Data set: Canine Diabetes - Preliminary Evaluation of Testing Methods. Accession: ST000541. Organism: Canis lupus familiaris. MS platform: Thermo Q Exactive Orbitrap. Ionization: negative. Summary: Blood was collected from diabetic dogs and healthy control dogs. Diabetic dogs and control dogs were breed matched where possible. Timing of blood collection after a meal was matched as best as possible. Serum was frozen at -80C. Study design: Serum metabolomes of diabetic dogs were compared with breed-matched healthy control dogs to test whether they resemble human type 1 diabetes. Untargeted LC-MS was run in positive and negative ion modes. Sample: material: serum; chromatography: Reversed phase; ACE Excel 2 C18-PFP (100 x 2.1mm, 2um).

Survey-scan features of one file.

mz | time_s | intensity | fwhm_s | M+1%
370.9373 | 441 | 2.0e5 | 6 | -
166.8332 | 441 | 1.5e5 | 3 | -
193.8149 | 441 | 8.9e4 | 2 | -
390.9292 | 441 | 8.1e4 | 4 | -
284.9685 | 442 | 6.0e5 | 6 | -
173.2284 | 442 | 3.0e5 | 2 | -
318.9213 | 442 | 1.6e5 | 5 | -
346.9390 | 442 | 1.2e5 | 5 | -
242.9735 | 442 | 1.0e5 | 5 | -
364.0166 | 442 | 9.3e4 | 3 | -
172.7505 | 442 | 3.0e5 | 2 | -
234.9911 | 442 | 2.0e5 | 4 | -
232.9464 | 442 | 1.9e5 | 7 | -
257.8189 | 442 | 1.8e5 | 3 | -
255.8226 | 442 | 1.8e5 | 3 | -
436.9597 | 442 | 1.2e5 | 4 | -
161.8423 | 442 | 1.1e5 | 4 | -
134.0361 | 442 | 8.8e4 | 46 | -
408.0426 | 442 | 8.3e4 | 3 | -
201.8020 | 442 | 2.0e5 | 3 | -
173.2339 | 442 | 1.4e5 | 1 | -
558.9354 | 442 | 9.2e4 | 3 | -
212.0020 | 442 | 3.5e5 | 4 | -
188.9863 | 442 | 2.9e5 | 6 | -
109.0407 | 442 | 2.2e5 | 89 | -
136.0517 | 442 | 1.6e5 | 82 | -
140.0466 | 442 | 1.2e5 | 77 | -
164.0467 | 442 | 9.3e4 | 63 | -
212.9834 | 442 | 7.8e4 | 5 | -
230.9495 | 443 | 5.1e5 | 6 | -
127.0513 | 443 | 1.1e5 | 86 | -
303.9519 | 443 | 1.0e5 | 6 | -
180.0414 | 443 | 9.9e4 | 20 | -
277.0023 | 443 | 3.2e5 | 2 | 12
324.0722 | 443 | 1.2e5 | 2 | -
227.9964 | 443 | 1.1e5 | 2 | -
187.8613 | 443 | 8.1e4 | 4 | -
211.0608 | 444 | 1.3e5 | 2 | -
262.1376 | 444 | 2.3e5 | 5 | -
325.0359 | 444 | 1.5e5 | 4 | -
